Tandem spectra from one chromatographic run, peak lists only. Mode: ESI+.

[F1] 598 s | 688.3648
++++, above 50% of base peak: 688.360 | +++, 20-50%: 486.275 | ++, 5-20%: 217.135 245.129 358.217 375.243 430.183 468.259 | +, below 5%: 209.079 671.353

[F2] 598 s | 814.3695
++++, above 50% of base peak: 575.283 814.375 | ++, 5-20%: 217.134 314.184 342.180 475.197 557.274 581.262 668.290 796.380

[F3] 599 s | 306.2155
++++, above 50% of base peak: 86.098 175.118 | +++, 20-50%: 70.068 255.145 | ++, 5-20%: 69.072 140.083 158.094 227.177 272.167 272.181

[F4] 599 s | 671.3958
++++, above 50% of base peak: 173.128 201.122 332.218 653.319 | +++, 20-50%: 186.086 396.186 453.205 522.234 540.246 | ++, 5-20%: 285.159

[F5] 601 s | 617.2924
++++, above 50% of base peak: 360.191 | +++, 20-50%: 263.136 617.295 | ++, 5-20%: 70.067 | +, below 5%: 129.066 241.084 599.276

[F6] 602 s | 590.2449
++++, above 50% of base peak: 245.113 | ++, 5-20%: 70.068 120.083 213.124 214.126 215.130 227.099 236.149 572.245 590.245

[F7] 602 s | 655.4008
++++, above 50% of base peak: 157.133 185.127 316.221 | ++, 5-20%: 86.096 245.182 298.218 316.159 362.169 | +, below 5%: 197.126 340.203

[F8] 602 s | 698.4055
++++, above 50% of base peak: 359.226 | +++, 20-50%: 228.132 | ++, 5-20%: 86.098 200.138 211.107 246.146 342.199 362.170 383.224 698.407

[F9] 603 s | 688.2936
++++, above 50% of base peak: 302.136 430.188 688.291 | +++, 20-50%: 283.139 | ++, 5-20%: 70.067 120.083 284.122 387.166 449.208 459.231

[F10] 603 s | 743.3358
++++, above 50% of base peak: 279.134 337.146 465.207 743.327 | +++, 20-50%: 181.099 354.177 404.234 | ++, 5-20%: 209.091 239.118 257.123

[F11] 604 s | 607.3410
++++, above 50% of base peak: 607.336 | ++, 5-20%: 393.217 460.284 506.282 506.304 545.342 | +, below 5%: 245.108 245.119 347.213 589.317

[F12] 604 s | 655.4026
++++, above 50% of base peak: 157.132 185.128 316.226 | +++, 20-50%: 86.097 | ++, 5-20%: 132.098 203.142 340.184 486.231 637.238 655.395

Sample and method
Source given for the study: vinegar
Mass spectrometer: Agilent 5977B,  TripleTOF5600
Run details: material: commercial vinegar
Study: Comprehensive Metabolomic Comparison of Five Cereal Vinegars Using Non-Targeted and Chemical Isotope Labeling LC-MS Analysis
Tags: GC-MS, LC-MS
Accession: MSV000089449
